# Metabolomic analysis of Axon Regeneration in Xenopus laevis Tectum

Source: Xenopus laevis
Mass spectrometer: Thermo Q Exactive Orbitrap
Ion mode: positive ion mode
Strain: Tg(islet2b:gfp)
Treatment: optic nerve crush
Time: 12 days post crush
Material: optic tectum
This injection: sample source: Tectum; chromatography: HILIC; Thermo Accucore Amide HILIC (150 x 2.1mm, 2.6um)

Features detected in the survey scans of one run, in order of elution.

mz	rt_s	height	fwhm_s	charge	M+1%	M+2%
113.107	815	4.5e5	4	1	6	-
282.315	815	4.1e5	4	1	19	-
273.166	815	4.1e5	4	1	15	-
203.175	815	4.0e5	4	1	13	-
352.181	815	4.0e5	4	1	23	-
360.361	815	3.9e5	4	1	27	5
167.154	815	3.5e5	4	1	9	9
256.299	815	3.3e5	4	1	19	-
79.990	815	3.2e5	4	-	-	-
118.123	815	3.0e5	4	1	6	-
279.093	815	2.8e5	4	1	23	-
305.156	815	2.7e5	4	1	15	-
263.088	815	2.6e5	4	1	20	4
346.310	815	2.5e5	4	1	25	-
300.325	815	2.3e5	4	1	15	-
409.182	815	2.2e5	4	1	15	-
217.104	815	2.2e5	4	1	10	-
261.130	815	2.1e5	4	1	13	-
353.144	815	2.1e5	4	1	27	-
132.102	815	2.1e5	4	1	7	9
349.182	815	2.0e5	4	1	14	-
365.156	815	2.0e5	4	1	17	-
313.198	815	2.0e5	4	1	12	-
453.208	815	1.9e5	4	1	16	-
116.107	815	1.9e5	4	-	-	-
497.235	815	1.7e5	4	1	21	-
324.150	815	1.5e5	4	1	24	-
393.208	815	1.5e5	4	1	16	-
111.092	815	1.4e5	4	1	8	-
155.144	815	1.3e5	4	-	-	-
277.113	815	1.3e5	4	1	17	-
125.107	815	1.3e5	4	1	9	-
541.261	815	1.2e5	4	1	22	-
87.100	815	1.2e5	4	-	-	-
74.097	817	4.7e5	4	-	-	-
74.097	820	7.3e5	3	-	-	-
352.181	820	2.1e5	3	1	24	-
279.092	820	1.7e5	3	1	20	-
113.107	820	1.6e5	5	-	-	-
146.117	820	1.5e5	4	-	-	-
273.166	820	1.2e5	4	1	14	-
86.097	821	3.4e5	7	-	-	-
104.107	827	1.9e6	4	-	-	-
88.112	828	9.2e5	3	-	-	-
79.990	828	3.7e5	4	-	-	-
102.128	829	1.1e6	4	-	-	-
273.167	829	4.2e5	4	-	-	-
75.100	829	3.6e5	4	-	-	-
261.130	829	2.1e5	3	-	-	-
100.112	829	1.7e5	4	-	-	-
95.061	829	1.5e5	3	-	-	-
305.156	833	1.9e6	4	1	11	-
346.310	833	1.7e6	4	1	19	-
300.325	833	1.7e6	4	1	18	-
116.107	833	1.6e6	4	1	6	-
261.130	833	1.6e6	4	1	8	-
353.145	833	1.6e6	4	1	24	-
324.150	833	1.5e6	4	1	23	-
365.156	833	1.5e6	4	1	15	6
409.183	833	1.5e6	4	1	15	5
111.092	833	1.5e6	4	1	4	-
125.107	833	1.5e6	4	1	8	-
313.198	833	1.4e6	5	1	17	-
155.144	833	1.4e6	4	-	-	-
349.183	833	1.3e6	4	1	16	-
453.209	833	1.3e6	4	1	22	8
215.125	833	1.2e6	5	1	10	-
83.061	833	1.2e6	3	-	-	-
497.235	833	1.1e6	4	1	25	-
393.209	833	9.4e5	4	1	17	-
139.123	833	9.1e5	4	-	-	-
277.113	833	9.0e5	5	1	23	-
79.990	833	9.0e5	3	-	-	-
153.138	833	8.7e5	5	-	-	-
130.159	833	8.7e5	5	-	-	-
321.130	833	8.1e5	4	1	20	-
296.294	833	8.0e5	4	1	26	-
541.261	833	7.9e5	4	1	28	-
196.206	833	7.8e5	4	1	9	-
205.191	833	7.7e5	4	1	13	-
119.118	833	7.3e5	5	-	-	-
330.315	833	7.2e5	4	1	29	-
344.227	833	7.1e5	6	1	14	-
255.156	833	7.0e5	5	1	12	-
388.253	833	6.9e5	4	1	19	-
437.235	833	6.8e5	4	1	21	-
337.146	833	6.3e5	4	1	21	-
150.128	833	6.3e5	5	1	17	-
226.951	833	6.2e5	5	-	-	-
300.201	833	6.1e5	4	-	-	-
277.104	833	6.0e5	5	-	-	-
141.138	833	5.9e5	6	-	-	-
240.180	833	5.5e5	4	-	-	-
432.280	833	5.5e5	4	1	17	-
532.383	833	5.5e5	4	1	25	-
585.287	833	5.3e5	5	1	22	-
193.133	833	5.2e5	6	-	-	-
308.242	833	5.2e5	4	-	-	-
312.289	833	5.1e5	6	-	-	-
641.365	833	5.0e5	4	1	45	-
331.208	833	5.0e5	5	1	11	-
348.325	833	5.0e5	5	1	19	-
597.339	833	4.9e5	6	1	35	-
576.409	833	4.8e5	5	1	31	-
118.086	833	4.8e5	5	-	-	-
182.190	833	4.8e5	5	-	-	-
296.243	833	4.7e5	4	-	-	-
481.261	833	4.6e5	6	1	24	-
553.313	833	4.6e5	5	1	34	-
620.436	833	4.4e5	5	1	42	-
336.274	833	4.4e5	6	1	14	-
374.341	833	4.3e5	5	1	27	-
342.336	833	4.2e5	5	1	17	-
537.339	833	4.2e5	4	1	28	-
318.279	833	4.2e5	4	1	27	23
629.313	833	4.2e5	6	1	28	-
476.306	833	4.2e5	5	1	30	-
371.091	833	4.1e5	5	1	24	-
136.112	833	3.9e5	5	-	-	-
173.078	833	3.9e5	5	-	-	-
160.133	833	3.8e5	6	-	-	-
158.154	833	3.8e5	6	-	-	-
525.287	833	3.7e5	5	1	23	-
270.279	833	3.7e5	6	-	-	-
302.284	833	3.7e5	6	-	-	-
664.462	833	3.7e5	5	1	36	-
202.180	833	3.7e5	5	-	-	-
122.096	833	3.6e5	6	-	-	-
685.391	833	3.6e5	6	1	36	-
100.112	833	3.3e5	4	-	-	-
493.312	833	3.3e5	6	1	38	-
250.201	833	3.3e5	5	-	-	-
114.128	833	3.3e5	4	-	-	-
520.332	833	3.3e5	5	-	-	-
673.340	833	3.2e5	6	-	-	-
222.170	833	3.2e5	6	-	-	-
233.078	833	3.1e5	5	-	-	-
318.292	833	3.1e5	6	-	-	-
148.133	833	3.1e5	5	-	-	-
280.299	833	3.1e5	6	-	-	-
193.181	833	3.0e5	6	-	-	-
188.164	833	3.0e5	5	-	-	-
127.123	833	2.9e5	5	-	-	-
581.365	833	2.9e5	6	1	24	-
314.305	833	2.8e5	6	-	-	-
391.193	833	2.8e5	6	-	-	-
120.081	833	2.8e5	5	-	-	-
328.232	833	2.8e5	5	-	-	-
488.357	833	2.8e5	5	1	25	-
242.925	833	2.8e5	8	-	-	-
729.417	833	2.7e5	6	1	36	-
495.219	833	2.6e5	5	-	-	-
228.268	833	2.6e5	4	-	-	-
294.938	833	2.6e5	6	-	-	-
108.081	833	2.6e5	6	-	-	-
303.141	833	2.6e5	6	-	-	-
169.170	833	2.5e5	6	-	-	-
254.284	833	2.5e5	6	-	-	-
251.185	833	2.5e5	6	-	-	-
625.391	833	2.5e5	8	-	-	-
389.177	833	2.5e5	6	1	26	-
158.964	833	2.5e5	8	-	-	-
449.286	833	2.5e5	6	-	-	-
569.313	833	2.5e5	5	-	-	-
708.488	833	2.5e5	5	1	35	-
717.366	833	2.4e5	6	1	34	-
509.286	833	2.4e5	6	-	-	-
135.015	833	2.4e5	8	-	-	-
126.128	833	2.4e5	8	-	-	-
129.139	833	2.3e5	6	-	-	-
155.154	833	2.3e5	7	-	-	-
564.358	833	2.3e5	6	-	-	-
407.167	833	2.3e5	6	-	-	-
97.076	833	2.3e5	5	-	-	-
451.193	833	2.2e5	5	-	-	-
387.086	833	2.2e5	5	-	-	-
172.169	833	2.2e5	8	-	-	-
123.079	833	2.1e5	6	-	-	-
669.417	833	2.1e5	6	-	-	-
81.045	833	2.1e5	5	-	-	-
773.444	833	2.1e5	7	1	32	-
212.149	833	2.1e5	6	-	-	-
156.042	833	2.1e5	5	-	-	-
183.162	833	2.1e5	6	-	-	-
479.095	833	2.0e5	7	-	-	-
347.167	833	2.0e5	8	-	-	-
372.258	833	2.0e5	8	-	-	-
195.122	833	2.0e5	5	-	-	-
268.211	833	2.0e5	5	-	-	-
613.339	833	2.0e5	9	-	-	-
186.185	833	1.9e5	8	-	-	-
140.068	833	1.9e5	6	-	-	-
363.141	833	1.9e5	5	-	-	-
380.213	833	1.9e5	5	-	-	-
174.149	833	1.9e5	5	-	-	-
344.294	833	1.9e5	6	-	-	-
90.977	833	1.9e5	7	-	-	-
200.201	833	1.9e5	8	-	-	-
226.012	833	1.9e5	6	-	-	-
233.201	833	1.9e5	6	-	-	-
144.138	833	1.9e5	6	-	-	-
437.178	833	1.8e5	6	-	-	-
362.926	833	1.8e5	7	-	-	-
242.284	833	1.8e5	6	-	-	-
221.186	833	1.8e5	6	-	-	-
495.090	833	1.8e5	6	1	33	-
128.143	833	1.8e5	7	-	-	-
228.232	833	1.8e5	6	-	-	-
272.294	833	1.7e5	6	-	-	-
294.279	833	1.7e5	8	-	-	-
425.286	833	1.7e5	6	-	-	-
405.052	833	1.7e5	7	-	-	-
340.320	833	1.7e5	7	-	-	-
207.206	833	1.7e5	9	-	-	-
350.166	833	1.7e5	7	-	-	-
94.065	833	1.7e5	6	-	-	-
117.102	833	1.7e5	6	-	-	-
164.143	833	1.6e5	6	-	-	-
271.151	833	1.6e5	6	-	-	-
326.377	833	1.6e5	6	-	-	-
342.101	833	1.6e5	6	-	-	-
141.102	833	1.6e5	6	-	-	-
214.216	833	1.6e5	6	-	-	-
713.444	833	1.6e5	8	-	-	-
130.123	833	1.6e5	7	-	-	-
169.133	833	1.6e5	6	-	-	-
358.346	833	1.5e5	6	-	-	-
329.172	833	1.5e5	6	-	-	-
481.203	833	1.5e5	6	-	-	-
259.115	833	1.5e5	9	-	-	-
393.151	833	1.5e5	6	-	-	-
761.392	833	1.5e5	8	-	-	-
101.108	833	1.4e5	6	-	-	-
162.127	833	1.4e5	8	-	-	-
210.133	833	1.4e5	6	-	-	-
444.331	833	1.4e5	6	-	-	-
172.133	833	1.4e5	9	-	-	-
608.384	833	1.4e5	9	-	-	-
525.230	833	1.4e5	8	-	-	-
310.273	833	1.4e5	7	-	-	-
320.294	833	1.4e5	5	-	-	-
278.232	833	1.4e5	6	-	-	-
583.272	833	1.3e5	8	-	-	-
301.075	833	1.3e5	9	-	-	-
270.315	833	1.3e5	9	-	-	-
227.125	833	1.3e5	8	-	-	-
405.260	833	1.3e5	9	-	-	-
196.144	833	1.3e5	9	-	-	-
103.131	833	1.3e5	6	-	-	-
289.140	833	1.3e5	7	-	-	-
242.247	833	1.3e5	8	-	-	-
539.245	833	1.3e5	6	-	-	-
474.290	833	1.3e5	6	-	-	-
472.362	833	1.3e5	7	-	-	-
119.085	833	1.3e5	5	-	-	-
157.170	833	1.3e5	8	-	-	-
376.357	833	1.3e5	6	-	-	-
106.065	833	1.3e5	6	-	-	-
380.176	833	1.2e5	7	-	-	-
388.393	833	1.2e5	6	-	-	-
752.515	833	1.2e5	6	-	-	-
368.424	833	1.2e5	6	-	-	-
460.275	833	1.2e5	5	-	-	-
310.912	833	1.2e5	7	-	-	-
74.097	836	8.9e5	7	-	-	-
105.111	843	1.1e6	3	1	5	-
88.112	845	1.8e6	4	1	5	-
203.175	845	1.5e6	4	1	10	-
279.093	845	1.3e6	4	1	19	-
298.310	845	1.3e6	4	1	21	-
146.117	845	1.3e6	4	1	7	3
273.166	845	1.3e6	4	1	13	-
102.128	845	1.2e6	4	1	7	4
304.299	845	1.2e6	4	1	22	-
83.061	845	1.1e6	4	1	3	-
111.092	845	1.1e6	4	1	5	-
360.361	845	9.8e5	4	1	27	3
282.315	845	9.4e5	4	1	17	-
305.156	845	9.3e5	4	1	12	-
118.123	845	8.3e5	4	1	8	-
261.130	845	7.4e5	4	1	12	-
256.299	845	7.4e5	4	1	21	-
217.104	845	6.9e5	4	1	12	-
167.154	845	6.8e5	4	1	12	9
324.150	845	6.8e5	4	1	20	-
79.990	845	6.7e5	3	-	-	-
313.198	845	6.7e5	4	1	14	-
132.102	845	6.6e5	4	1	6	7
125.107	845	6.5e5	4	1	9	-
263.088	845	6.0e5	4	1	23	-
300.325	845	6.0e5	4	1	18	-
353.144	845	5.9e5	4	1	22	-
349.182	845	5.9e5	4	1	16	-
409.182	845	5.3e5	4	1	21	-
116.107	845	5.2e5	4	1	5	-
346.309	845	5.0e5	4	1	21	-
453.208	845	5.0e5	4	1	22	5
365.156	845	4.9e5	4	1	13	7
75.100	845	4.9e5	4	-	-	-
393.208	845	4.8e5	4	1	13	-
215.125	845	4.4e5	4	1	9	-
130.159	845	3.6e5	4	-	-	-
255.156	845	3.6e5	4	-	-	-
497.234	845	3.5e5	4	1	19	-
277.113	845	3.4e5	4	1	14	-
196.206	845	3.4e5	4	1	18	-
437.235	845	3.3e5	4	1	20	-
205.191	845	3.2e5	4	-	-	-
139.123	845	3.2e5	4	1	11	-
153.138	845	3.2e5	4	-	-	-
296.294	845	3.0e5	4	1	19	-
240.180	845	3.0e5	4	-	-	-
321.130	845	3.0e5	4	1	15	-
344.227	845	2.9e5	4	1	14	-
155.144	845	2.8e5	4	-	-	-
337.145	845	2.8e5	4	1	20	-
541.261	845	2.7e5	4	1	21	-
388.253	845	2.7e5	4	1	16	-
481.261	845	2.6e5	4	1	20	-
330.315	845	2.6e5	4	1	18	-
119.118	845	2.5e5	4	-	-	-
553.312	845	2.4e5	4	1	26	-
493.312	845	2.4e5	4	1	21	-
226.951	845	2.4e5	4	-	-	-
597.338	845	2.3e5	4	1	30	-
100.112	845	2.3e5	4	-	-	-
576.409	845	2.3e5	4	1	35	-
432.279	845	2.3e5	4	1	21	-
193.133	845	2.2e5	4	-	-	-
537.338	845	2.2e5	4	1	30	-
331.208	845	2.1e5	4	1	16	-
585.287	845	2.1e5	4	1	31	-
296.242	845	2.0e5	4	1	11	-
641.365	845	2.0e5	4	1	31	-
202.180	845	2.0e5	4	-	-	-
336.273	845	2.0e5	4	-	-	-
141.138	845	2.0e5	4	-	-	-
300.201	845	1.9e5	4	1	12	-
95.061	845	1.9e5	3	-	-	-
581.364	845	1.9e5	4	1	37	-
685.390	845	1.9e5	4	1	34	-
476.305	845	1.8e5	4	-	-	-
308.242	845	1.8e5	4	1	18	-
620.435	845	1.8e5	4	1	28	-
348.325	845	1.8e5	4	1	29	13
123.079	845	1.8e5	4	-	-	-
97.076	845	1.7e5	4	-	-	-
150.127	845	1.7e5	4	-	-	-
277.104	845	1.7e5	4	-	-	-
371.091	845	1.6e5	4	-	-	-
532.383	845	1.6e5	4	1	41	-
182.190	845	1.6e5	4	1	20	-
81.045	845	1.6e5	4	-	-	-
114.128	845	1.6e5	4	-	-	-
312.289	845	1.6e5	4	1	20	-
374.341	845	1.6e5	4	1	33	-
106.046	845	1.5e5	4	-	-	-
664.461	845	1.5e5	4	1	36	-
625.391	845	1.4e5	4	1	27	-
629.313	845	1.4e5	4	1	37	-
250.201	845	1.4e5	4	-	-	-
449.286	845	1.4e5	4	-	-	-
391.192	845	1.3e5	4	-	-	-
226.012	845	1.3e5	5	-	-	-
270.278	845	1.3e5	4	-	-	-
525.287	845	1.3e5	4	-	-	-
318.278	845	1.3e5	4	-	-	-
328.232	845	1.3e5	4	-	-	-
520.331	845	1.3e5	4	1	23	-
389.177	845	1.2e5	4	1	30	-
569.313	845	1.2e5	4	-	-	-
256.175	845	1.2e5	4	-	-	-
342.336	845	1.2e5	4	1	25	-
318.291	845	1.2e5	4	-	-	-
173.078	845	1.2e5	4	-	-	-
144.982	846	3.7e5	3	1	5	43
74.097	847	1.4e6	6	1	2	-
79.990	848	2.5e5	4	-	-	-
86.097	850	1.1e6	5	-	-	-
113.107	851	9.5e5	4	-	-	-
83.061	851	5.7e5	4	-	-	-
75.100	851	2.8e5	4	-	-	-
95.061	851	1.4e5	4	-	-	-
88.112	858	1.4e6	5	-	-	-
87.092	858	1.7e5	7	-	-	-
203.175	860	1.8e6	5	1	10	-
298.310	860	1.8e6	4	1	21	1
83.061	860	1.7e6	5	1	5	-
279.093	860	1.6e6	5	1	20	-
304.299	860	1.6e6	4	1	23	2
282.315	860	1.5e6	4	1	17	6
360.361	860	1.2e6	4	1	26	-
87.100	860	1.2e6	3	-	-	-
132.102	860	1.2e6	5	1	10	5
118.123	860	1.2e6	5	1	6	-
273.166	860	1.1e6	5	1	12	-
256.299	860	1.1e6	4	1	14	-
125.107	860	9.8e5	4	1	6	-
167.154	860	9.6e5	4	1	13	13
324.150	860	9.4e5	5	1	24	-
